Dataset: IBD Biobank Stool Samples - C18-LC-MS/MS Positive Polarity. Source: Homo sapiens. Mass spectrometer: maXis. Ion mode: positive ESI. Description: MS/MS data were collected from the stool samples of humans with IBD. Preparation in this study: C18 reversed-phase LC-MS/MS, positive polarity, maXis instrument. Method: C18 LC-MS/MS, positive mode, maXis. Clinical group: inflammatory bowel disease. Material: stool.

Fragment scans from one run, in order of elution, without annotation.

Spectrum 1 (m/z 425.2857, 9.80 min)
97.0644 → 10
107.0834 → 9
119.0856 → 9
121.0677 → 11
123.0441 → 9
130.0717 → 9
133.0654 → 11
140.9638 → 9
169.0302 → 9
174.9883 → 10
177.1629 → 15
179.0623 → 10
188.0702 → 10
255.2206 → 11
258.0546 → 9
283.2441 → 9
285.1340 → 12
287.0807 → 13
308.1706 → 9
309.2777 → 9
322.2328 → 11
337.2036 → 9
373.2165 → 9
376.8928 → 9
407.3207 → 13
422.3769 → 9
423.2965 → 10
425.2842 → 100

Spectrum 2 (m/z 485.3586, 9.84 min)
101.0834 → 6
109.1025 → 6
120.9956 → 5
138.0666 → 6
148.1207 → 5
162.0209 → 6
163.0244 → 10
163.1615 → 6
168.9915 → 5
177.1682 → 7
201.7747 → 6
210.0518 → 6
231.0735 → 6
239.9130 → 5
265.1682 → 6
283.1772 → 6
289.2133 → 5
291.2281 → 7
313.1385 → 7
342.3074 → 6
345.2005 → 6
371.1803 → 8
436.3185 → 7
442.1256 → 6
483.3309 → 8
483.3890 → 13
483.4484 → 5
485.3582 → 100

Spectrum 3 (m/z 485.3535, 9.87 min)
121.1014 → 2
133.0983 → 3
155.1398 → 3
162.0247 → 6
164.0113 → 3
201.0419 → 4
208.1266 → 3
225.1806 → 2
226.1869 → 3
245.1542 → 2
299.1134 → 2
313.2933 → 4
327.2247 → 3
332.1780 → 3
350.1668 → 2
355.1838 → 3
370.3188 → 3
373.2969 → 3
408.2114 → 2
425.6549 → 3
442.2628 → 3
442.3422 → 3
452.0479 → 3
462.5127 → 3
482.8619 → 3
483.3294 → 4
483.3657 → 4
485.3542 → 100

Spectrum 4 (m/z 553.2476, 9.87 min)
159.0964 → 5
161.1120 → 5
165.1614 → 6
197.0602 → 5
207.0126 → 5
212.0420 → 6
216.9648 → 5
217.1200 → 5
223.0559 → 5
225.1806 → 7
245.1884 → 5
263.1248 → 5
272.0008 → 5
276.9404 → 5
285.1394 → 8
314.9279 → 6
321.2310 → 5
325.2694 → 6
332.1997 → 6
356.0722 → 6
375.2196 → 5
395.0304 → 6
419.1737 → 11
432.2996 → 5
468.8611 → 6
504.8589 → 5
551.2598 → 6
553.2474 → 100

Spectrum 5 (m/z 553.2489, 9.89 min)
120.0842 → 5
131.0659 → 9
135.1332 → 5
149.1285 → 4
155.0061 → 8
159.0774 → 5
167.0689 → 7
180.1099 → 4
181.0074 → 5
221.1453 → 5
234.8785 → 5
248.2043 → 5
275.2329 → 5
277.2094 → 5
295.2194 → 5
352.3984 → 5
374.2730 → 5
378.2908 → 5
378.4029 → 5
383.6876 → 6
387.3172 → 5
415.3589 → 8
419.1769 → 13
423.2481 → 5
488.1747 → 8
546.3105 → 5
550.3087 → 5
553.2484 → 100

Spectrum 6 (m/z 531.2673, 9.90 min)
91.0534 → 17
111.0449 → 24
119.0840 → 100
129.0522 → 15
133.0633 → 52
150.0874 → 18
155.0122 → 17
157.0983 → 15
178.9354 → 15
179.1375 → 16
182.0089 → 15
184.8896 → 14
205.0838 → 15
229.1592 → 15
245.0515 → 16
251.1536 → 15
261.1199 → 15
263.1258 → 24
283.1273 → 15
284.1684 → 17
285.2172 → 15
308.9808 → 18
321.2275 → 16
332.2939 → 15
334.2607 → 16
339.2837 → 15
456.4284 → 15
497.3614 → 15

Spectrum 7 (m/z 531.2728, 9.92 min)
119.0846 → 100
120.0899 → 9
133.0640 → 22
136.0629 → 11
137.0967 → 11
139.1173 → 11
154.0527 → 9
183.0933 → 10
187.9885 → 11
199.1069 → 10
207.2095 → 10
243.1350 → 9
244.2086 → 9
255.1540 → 10
259.1960 → 9
261.2192 → 10
263.1245 → 20
265.1347 → 9
265.2148 → 15
281.1708 → 12
301.1278 → 9
305.2431 → 12
307.2467 → 10
365.1808 → 10
373.7775 → 9
409.3091 → 9
435.3019 → 10
497.0922 → 13

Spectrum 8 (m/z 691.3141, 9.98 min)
107.9677 → 19
186.8972 → 16
190.1176 → 18
242.1659 → 14
269.0582 → 15
311.7578 → 19
316.1851 → 14
327.1939 → 18
337.2074 → 24
350.7104 → 16
356.3014 → 15
362.2354 → 13
362.8712 → 17
365.1353 → 14
373.2309 → 13
413.2516 → 15
426.3162 → 15
462.2102 → 13
502.2419 → 15
524.2888 → 14
552.5321 → 15
559.4548 → 17
568.2908 → 14
598.3461 → 16
619.3524 → 17
650.3773 → 13
653.1683 → 14
691.3114 → 100

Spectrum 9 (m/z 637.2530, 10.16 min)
147.1041 → 12
148.1062 → 3
239.0294 → 5
295.0839 → 4
336.9968 → 33
338.0002 → 4
393.0534 → 39
394.0531 → 8
411.0617 → 3
469.0801 → 5
525.1383 → 51
526.1373 → 12
527.1451 → 4
581.1948 → 100
582.1967 → 36
583.2001 → 11
637.2540 → 36

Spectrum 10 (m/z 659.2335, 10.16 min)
117.0826 → 4
123.1072 → 2
133.0709 → 3
146.9043 → 2
177.1489 → 3
180.0843 → 2
188.9860 → 3
240.0357 → 3
241.1980 → 2
329.1411 → 5
335.2429 → 3
347.2924 → 3
391.1290 → 5
394.0599 → 3
415.2820 → 3
463.0713 → 3
473.2423 → 3
508.7444 → 3
526.1382 → 3
557.0670 → 3
582.2054 → 2
589.4731 → 3
628.9415 → 3
637.2508 → 3
638.3931 → 2
639.2734 → 6
654.0210 → 3
659.2324 → 100

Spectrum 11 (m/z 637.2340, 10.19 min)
147.1004 → 13
239.0208 → 6
295.0763 → 3
336.9861 → 40
337.9900 → 7
393.0409 → 44
394.0441 → 8
469.0642 → 10
525.1201 → 45
526.1235 → 13
581.1775 → 100
582.1795 → 38
583.1830 → 9
637.2343 → 29

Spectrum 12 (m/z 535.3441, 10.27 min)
109.0985 → 9
121.0498 → 9
121.0892 → 9
123.1054 → 9
131.1476 → 10
138.0536 → 10
154.9919 → 9
157.0825 → 9
172.9963 → 9
235.0723 → 8
247.1408 → 18
253.1189 → 11
264.2133 → 9
273.1465 → 9
282.9335 → 10
283.1595 → 14
301.9417 → 10
306.9601 → 12
310.1862 → 11
311.1896 → 100
312.1883 → 22
346.0771 → 9
395.0333 → 10
431.0580 → 9
497.2314 → 13
507.2238 → 13
533.3278 → 18
535.3469 → 49

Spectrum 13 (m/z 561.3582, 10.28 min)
73.0716 → 5
133.0954 → 6
142.9921 → 5
148.8333 → 6
154.9974 → 11
178.0682 → 7
187.1052 → 5
197.0378 → 6
199.2397 → 6
265.1543 → 5
281.1397 → 8
283.1638 → 5
301.1825 → 18
302.1872 → 16
303.1859 → 9
309.1739 → 6
309.2221 → 6
311.1901 → 16
332.2882 → 5
334.1694 → 8
337.2031 → 24
339.2199 → 8
340.2172 → 5
382.9515 → 5
419.3526 → 5
425.3286 → 5
559.3453 → 17
561.3566 → 100

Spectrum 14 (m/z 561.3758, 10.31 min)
112.1059 → 10
132.0937 → 7
196.0159 → 8
211.0368 → 10
230.2291 → 7
239.2275 → 8
245.1667 → 7
249.0976 → 9
261.1365 → 7
280.9899 → 10
281.1527 → 18
291.2169 → 7
301.1924 → 26
302.1938 → 27
303.1373 → 9
303.1985 → 12
307.1685 → 17
309.1813 → 47
337.2118 → 37
338.2182 → 16
339.2319 → 12
357.2539 → 7
487.7198 → 7
492.1855 → 8
495.5691 → 7
558.3436 → 8
559.3589 → 60
561.3744 → 100

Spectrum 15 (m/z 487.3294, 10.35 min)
113.0070 → 12
114.0872 → 11
169.0452 → 11
171.9964 → 12
177.1253 → 14
193.0800 → 14
205.9857 → 12
211.1499 → 11
219.0999 → 13
224.9225 → 12
229.0341 → 11
229.1003 → 14
239.0442 → 11
242.1149 → 11
247.1645 → 31
263.1559 → 13
264.1564 → 18
265.1728 → 21
325.1630 → 13
351.2791 → 11
433.1440 → 11
439.0925 → 11
443.1462 → 11
469.3157 → 15
469.3785 → 11
471.3367 → 11
485.3445 → 50
487.3290 → 100

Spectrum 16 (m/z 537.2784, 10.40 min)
419.2166 → 3
433.1942 → 4
435.2468 → 8
437.2596 → 4
447.2140 → 6
448.2107 → 4
449.2278 → 3
461.2322 → 3
462.2321 → 3
463.2708 → 5
507.2702 → 17
509.2840 → 8
510.2852 → 5
534.2543 → 5
535.2639 → 100
535.3943 → 4
537.2783 → 50

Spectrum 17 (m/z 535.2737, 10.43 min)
182.9608 → 2
265.2564 → 2
305.2497 → 3
419.1942 → 3
421.2324 → 3
434.2435 → 3
435.2556 → 10
436.2594 → 4
437.2793 → 7
447.2201 → 6
448.2221 → 3
449.2361 → 5
450.2411 → 3
461.2367 → 8
462.2436 → 2
463.2504 → 4
463.2903 → 7
506.2401 → 4
507.2759 → 10
508.2473 → 3
508.2838 → 4
509.2966 → 8
510.3336 → 3
519.2527 → 5
520.2500 → 5
533.2602 → 7
533.3762 → 4
535.2747 → 100

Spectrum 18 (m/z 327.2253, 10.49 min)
93.0660 → 10
96.0880 → 11
98.9973 → 9
107.0844 → 15
108.0910 → 10
111.0413 → 9
115.0717 → 10
121.1013 → 9
122.1051 → 8
135.0161 → 9
135.1128 → 15
136.1170 → 9
139.1305 → 10
151.1470 → 10
152.1408 → 9
164.1497 → 10
185.1501 → 10
194.1944 → 9
204.8772 → 10
210.1342 → 10
210.1976 → 9
231.9734 → 10
248.2415 → 24
265.2586 → 14
284.2850 → 14
293.2415 → 8
299.1150 → 10
327.2256 → 100

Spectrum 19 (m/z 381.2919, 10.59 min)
128.9826 → 27
130.9982 → 38
140.9829 → 22
140.9977 → 24
150.9763 → 22
153.0175 → 63
155.0121 → 28
156.9799 → 33
167.0336 → 36
170.9932 → 60
172.9832 → 31
174.9878 → 50
176.9881 → 23
181.0479 → 22
184.9859 → 46
185.0069 → 97
187.0005 → 23
189.0034 → 100
193.0525 → 27
198.9965 → 32
200.9926 → 22
205.0138 → 22
213.0410 → 37
225.0392 → 21
253.0757 → 27
259.0903 → 21
321.3154 → 25
381.2894 → 38

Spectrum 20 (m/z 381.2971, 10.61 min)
112.9900 → 26
131.0001 → 31
132.9966 → 38
141.0205 → 27
143.0024 → 25
152.9942 → 25
153.0201 → 36
155.0152 → 26
165.0182 → 33
167.0377 → 52
169.0311 → 33
170.9945 → 62
174.9893 → 65
176.9868 → 44
181.0533 → 31
184.9883 → 30
185.0106 → 91
186.0112 → 25
187.0058 → 30
189.0040 → 100
191.0012 → 36
199.0014 → 42
199.0251 → 52
201.0216 → 26
203.0210 → 32
221.0874 → 25
239.0559 → 46
381.2971 → 51

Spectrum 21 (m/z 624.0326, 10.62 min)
475.9922 → 3
477.9883 → 5
540.0057 → 11
558.0165 → 3
622.0292 → 100

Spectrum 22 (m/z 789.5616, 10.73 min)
109.0983 → 5
117.0897 → 4
124.0826 → 5
180.8863 → 5
183.1443 → 5
290.1502 → 5
301.1483 → 5
372.0729 → 5
395.2538 → 10
397.2713 → 7
398.2768 → 5
403.2150 → 5
405.3372 → 4
406.3255 → 8
415.2770 → 9
449.3351 → 5
481.1956 → 5
487.3326 → 5
561.2895 → 5
581.8083 → 5
706.1394 → 5
742.4278 → 6
751.9689 → 5
752.5632 → 5
771.5587 → 7
787.5461 → 100
787.6750 → 8
789.5602 → 90

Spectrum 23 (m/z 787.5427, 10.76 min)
44.9666 → 3
96.0919 → 4
102.0645 → 4
152.0721 → 3
168.9156 → 3
186.0980 → 3
205.8343 → 4
280.0235 → 3
323.2560 → 3
336.2935 → 3
356.2617 → 3
360.3131 → 4
373.2277 → 3
395.2494 → 11
397.2631 → 4
406.3279 → 3
406.3542 → 4
407.3666 → 3
427.2921 → 5
428.2735 → 5
449.8005 → 4
470.3842 → 4
487.2423 → 3
492.3824 → 3
509.2770 → 3
516.3600 → 3
754.2070 → 3
787.5433 → 100

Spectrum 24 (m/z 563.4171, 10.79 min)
109.0988 → 18
111.1142 → 16
121.0987 → 30
125.0921 → 13
135.1143 → 39
139.1104 → 24
149.1296 → 33
151.1447 → 15
153.1241 → 24
163.1441 → 40
167.1380 → 14
177.1601 → 32
181.1538 → 19
185.1460 → 12
191.1786 → 21
195.1711 → 25
247.2373 → 62
265.2475 → 100
266.2485 → 34
281.1705 → 28
283.2565 → 27
311.2119 → 65
337.2246 → 13
339.2437 → 44
340.2474 → 16
529.4888 → 21
561.3990 → 69
563.4152 → 54

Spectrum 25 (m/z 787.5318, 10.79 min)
121.0957 → 5
133.0814 → 5
168.0080 → 5
175.1443 → 5
179.1044 → 5
227.9016 → 5
289.9624 → 5
313.2807 → 5
335.1531 → 5
343.1309 → 5
358.3427 → 6
373.2138 → 5
385.1660 → 4
393.2989 → 5
395.2470 → 5
396.2494 → 8
403.3118 → 4
415.2762 → 8
418.3633 → 4
446.2820 → 5
456.3531 → 5
461.1068 → 4
477.7575 → 4
505.3177 → 7
615.1928 → 5
629.4637 → 5
648.9014 → 5
787.5315 → 100

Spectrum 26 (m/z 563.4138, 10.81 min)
107.0838 → 10
121.0980 → 14
123.1149 → 15
125.0937 → 16
135.1127 → 21
139.1084 → 14
149.1291 → 21
153.1219 → 16
157.1177 → 14
163.1450 → 20
165.1586 → 15
167.1411 → 14
169.1503 → 13
191.1738 → 16
195.1714 → 11
223.2004 → 12
247.2353 → 91
248.2317 → 12
265.2453 → 100
266.2460 → 21
283.2534 → 22
309.1980 → 11
311.2091 → 31
312.2114 → 14
339.2431 → 36
529.4877 → 17
561.3986 → 43
563.4136 → 52

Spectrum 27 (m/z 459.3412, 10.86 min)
121.1018 → 8
123.1157 → 7
135.1135 → 8
136.0802 → 7
137.0922 → 8
140.0624 → 8
149.1370 → 9
153.0217 → 8
160.0292 → 7
163.1108 → 15
165.0888 → 100
177.0369 → 7
191.1025 → 13
203.1095 → 8
203.1417 → 7
205.1190 → 15
215.1390 → 9
219.2137 → 8
299.2342 → 7
301.1318 → 8
306.1367 → 7
330.2287 → 8
339.1820 → 13
355.1929 → 15
375.2933 → 8
414.3354 → 11
421.1330 → 7
443.3355 → 10

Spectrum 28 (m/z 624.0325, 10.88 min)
393.9700 → 4
455.9839 → 3
475.9932 → 3
477.9881 → 6
540.0054 → 13
558.0154 → 5
622.0291 → 100

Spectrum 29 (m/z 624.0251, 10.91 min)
393.9660 → 3
477.9807 → 5
539.9982 → 12
558.0079 → 4
622.0208 → 100

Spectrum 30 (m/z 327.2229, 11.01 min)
93.0657 → 9
98.0690 → 9
105.0675 → 7
108.0900 → 8
109.0988 → 9
117.9607 → 9
121.0527 → 9
123.0753 → 9
146.0548 → 10
150.1282 → 9
165.1607 → 10
168.0342 → 8
173.0884 → 8
173.1145 → 9
187.1172 → 9
189.1730 → 9
216.1975 → 13
223.8900 → 8
241.0807 → 9
248.2375 → 9
260.1689 → 9
264.0305 → 8
284.2910 → 8
285.1431 → 8
285.2725 → 8
291.1117 → 8
325.2144 → 13
327.2239 → 100

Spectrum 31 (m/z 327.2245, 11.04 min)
87.9569 → 8
93.0680 → 7
98.0970 → 9
117.0669 → 8
117.9590 → 8
119.0864 → 7
138.1304 → 8
139.0712 → 8
142.9896 → 9
147.0854 → 7
154.1274 → 8
162.9616 → 11
172.1072 → 7
193.1007 → 10
197.0457 → 7
211.1254 → 9
212.8706 → 8
215.1008 → 8
220.8675 → 8
233.8925 → 10
245.1915 → 8
259.2410 → 9
266.2519 → 10
274.1556 → 9
289.2067 → 7
325.2142 → 16
325.2407 → 9
327.2253 → 100

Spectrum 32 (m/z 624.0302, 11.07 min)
393.9683 → 3
455.9836 → 4
475.9923 → 3
477.9869 → 5
540.0044 → 13
558.0135 → 4
622.0268 → 100

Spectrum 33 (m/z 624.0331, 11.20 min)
393.9705 → 3
415.9719 → 3
455.9852 → 3
475.9933 → 3
477.9873 → 6
540.0043 → 12
558.0134 → 5
622.0284 → 100

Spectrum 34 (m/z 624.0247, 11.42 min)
393.9643 → 4
477.9827 → 5
539.9976 → 16
558.0084 → 5
622.0201 → 100

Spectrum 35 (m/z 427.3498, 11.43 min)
104.9636 → 10
107.9786 → 11
109.0283 → 10
109.0985 → 10
118.9755 → 15
120.9808 → 10
137.0918 → 11
149.0923 → 10
151.0969 → 14
163.1262 → 10
165.0026 → 12
165.0881 → 100
166.0924 → 17
173.0965 → 11
179.1097 → 11
183.0325 → 10
205.1177 → 27
223.0078 → 12
256.0561 → 11
263.2014 → 10
284.7778 → 10
285.1230 → 14
299.8074 → 10
303.1760 → 10
313.2081 → 13
328.7876 → 10
382.9666 → 10
425.4774 → 10

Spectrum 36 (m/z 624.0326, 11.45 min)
393.9709 → 4
475.9927 → 3
477.9890 → 5
540.0047 → 12
558.0167 → 3
622.0293 → 100

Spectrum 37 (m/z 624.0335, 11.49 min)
393.9699 → 3
455.9853 → 4
475.9931 → 4
477.9885 → 6
540.0057 → 13
558.0148 → 5
622.0292 → 100

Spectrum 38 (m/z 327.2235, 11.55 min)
90.9037 → 10
97.0695 → 12
97.0988 → 12
131.0803 → 11
134.0969 → 11
143.1457 → 10
144.1439 → 12
146.0546 → 10
149.1320 → 12
153.1184 → 11
159.1341 → 12
165.1068 → 11
167.0485 → 11
177.1018 → 11
197.0976 → 12
202.1725 → 11
210.8831 → 12
210.9163 → 11
211.1415 → 10
222.8706 → 11
225.1197 → 11
233.9012 → 11
252.9003 → 10
263.8903 → 11
285.2712 → 25
286.2917 → 19
325.2099 → 21
327.2235 → 100

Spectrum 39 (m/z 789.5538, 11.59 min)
161.1270 → 1
178.1252 → 1
184.0719 → 1
305.2371 → 1
358.2771 → 4
361.7015 → 1
378.2401 → 1
397.2655 → 6
397.3117 → 1
398.2698 → 2
415.2750 → 8
416.2801 → 1
417.2850 → 1
433.2862 → 1
447.0911 → 1
471.0540 → 1
488.4378 → 1
511.0003 → 1
529.4335 → 1
598.0276 → 1
681.3216 → 1
746.7313 → 1
747.4158 → 1
751.3663 → 1
759.6874 → 1
787.0434 → 1
787.6034 → 1
789.5526 → 100

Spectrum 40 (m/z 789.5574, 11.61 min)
95.0811 → 1
149.9151 → 1
243.2076 → 1
253.1367 → 1
301.9850 → 1
321.2336 → 1
357.2820 → 1
358.2730 → 1
359.2734 → 1
362.1632 → 1
368.2842 → 1
375.2864 → 1
388.7634 → 1
397.2690 → 6
398.2711 → 1
415.2759 → 4
416.2835 → 3
417.2840 → 1
424.1445 → 1
433.2946 → 1
463.1016 → 1
485.0676 → 1
525.9519 → 1
667.2339 → 1
675.2987 → 1
734.6278 → 1
787.2254 → 1
789.5571 → 100

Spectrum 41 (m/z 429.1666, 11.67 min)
109.1044 → 12
110.9538 → 11
116.9820 → 11
119.0810 → 11
120.9667 → 11
153.0917 → 16
159.9625 → 13
160.9862 → 10
163.1129 → 11
165.0893 → 100
181.1240 → 11
189.1673 → 13
190.0028 → 11
191.0103 → 12
203.1546 → 11
239.1250 → 11
245.1906 → 10
247.0929 → 11
249.1093 → 11
283.2455 → 11
304.1425 → 12
331.2180 → 11
341.1566 → 11
343.2216 → 14
345.1924 → 14
371.2101 → 12
384.2208 → 11
386.1870 → 11

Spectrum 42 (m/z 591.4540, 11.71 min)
97.1038 → 7
139.1070 → 8
175.1608 → 7
199.1533 → 9
240.2472 → 8
273.1748 → 8
286.0157 → 8
288.1456 → 9
301.1515 → 100
302.1560 → 30
303.1528 → 8
303.2238 → 9
305.2828 → 8
307.2602 → 14
309.2031 → 11
311.2141 → 11
316.1988 → 26
339.2470 → 59
339.6552 → 8
345.1688 → 8
348.4077 → 9
382.1841 → 9
434.2878 → 8
551.3969 → 8
581.6516 → 8
589.4429 → 35
589.5064 → 12
591.4531 → 49

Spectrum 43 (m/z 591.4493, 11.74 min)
95.0843 → 9
121.1053 → 8
123.0224 → 11
140.1416 → 9
161.1296 → 8
217.1572 → 9
241.1888 → 10
244.1800 → 10
288.1452 → 28
299.1344 → 15
301.1491 → 100
302.1511 → 39
307.2595 → 9
310.2072 → 9
311.2109 → 13
311.2571 → 8
312.2209 → 15
316.1956 → 16
321.2405 → 8
337.2297 → 13
339.2425 → 77
340.2537 → 13
377.1226 → 8
414.3451 → 9
459.3571 → 10
478.1673 → 8
589.4304 → 47
591.4484 → 40

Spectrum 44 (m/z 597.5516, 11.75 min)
115.0514 → 15
136.1142 → 11
147.1189 → 11
154.0874 → 14
157.1073 → 11
163.1412 → 11
163.9954 → 12
185.1277 → 11
198.0311 → 11
217.1572 → 11
223.1649 → 12
259.1942 → 12
265.2076 → 12
273.1433 → 11
275.2705 → 12
295.2726 → 15
302.2118 → 12
315.1824 → 13
316.1956 → 31
317.2023 → 22
318.2157 → 29
483.3843 → 12
579.5431 → 14
580.5513 → 12
581.4435 → 12
595.4240 → 32
595.4700 → 12
597.5543 → 100

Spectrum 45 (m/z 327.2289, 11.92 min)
97.1004 → 7
103.0716 → 8
104.0794 → 7
105.1443 → 7
115.0574 → 7
118.0747 → 9
147.1111 → 7
148.0861 → 12
157.1022 → 7
166.1251 → 9
171.1143 → 7
181.1627 → 9
184.2084 → 7
199.1124 → 7
200.8778 → 7
227.1770 → 7
229.8904 → 7
232.8687 → 7
238.8795 → 14
245.8763 → 8
251.8845 → 8
256.2610 → 12
257.2665 → 9
285.2751 → 13
303.8345 → 8
307.2291 → 7
325.3087 → 7
327.2284 → 100

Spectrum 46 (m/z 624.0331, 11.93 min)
393.9698 → 4
455.9860 → 3
477.9889 → 5
540.0048 → 14
558.0157 → 5
622.0295 → 100

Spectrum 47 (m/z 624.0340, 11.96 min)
393.9706 → 3
413.9734 → 3
455.9878 → 4
475.9934 → 3
477.9885 → 6
540.0046 → 12
558.0152 → 4
622.0288 → 100
624.0292 → 3

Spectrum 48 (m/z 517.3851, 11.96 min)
102.0911 → 8
121.1027 → 8
139.9884 → 7
144.0127 → 10
147.1111 → 8
151.9823 → 10
162.0562 → 7
165.1759 → 8
167.0307 → 15
174.0153 → 8
174.0718 → 8
184.8870 → 10
186.8889 → 8
197.1259 → 9
217.0755 → 9
227.8396 → 9
263.9504 → 8
321.2452 → 7
323.2755 → 7
374.3155 → 9
391.0662 → 8
401.2815 → 7
477.3228 → 7
478.2743 → 9
495.8296 → 8
511.9547 → 10
515.3559 → 9
517.3853 → 100

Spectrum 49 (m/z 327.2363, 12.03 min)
107.0858 → 7
109.1049 → 7
121.1043 → 8
123.1218 → 7
126.9716 → 9
129.0925 → 8
139.1086 → 7
153.1322 → 8
159.1177 → 9
163.1485 → 12
187.1513 → 8
189.0159 → 8
195.1427 → 8
212.8892 → 7
215.8920 → 9
219.8891 → 7
233.9138 → 10
238.1449 → 7
238.2554 → 8
256.2705 → 9
270.0952 → 8
284.2993 → 10
285.2862 → 21
301.2033 → 7
303.2871 → 8
325.2225 → 9
325.2751 → 8
327.2349 → 100

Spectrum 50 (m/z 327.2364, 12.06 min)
95.0899 → 7
98.9329 → 8
107.0880 → 8
116.9785 → 8
123.1242 → 9
125.1017 → 8
136.1217 → 7
145.1275 → 14
151.1074 → 8
152.1501 → 10
186.2263 → 8
194.1917 → 7
214.1036 → 8
229.2243 → 9
235.9030 → 9
238.8852 → 8
239.9956 → 8
244.8857 → 7
245.8759 → 8
269.1590 → 8
282.2814 → 8
284.2989 → 24
285.2857 → 30
300.1525 → 12
306.2164 → 9
309.0404 → 8
325.2225 → 13
327.2383 → 100

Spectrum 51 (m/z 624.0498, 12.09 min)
393.9803 → 4
476.0040 → 4
477.9988 → 5
540.0192 → 13
622.0450 → 100
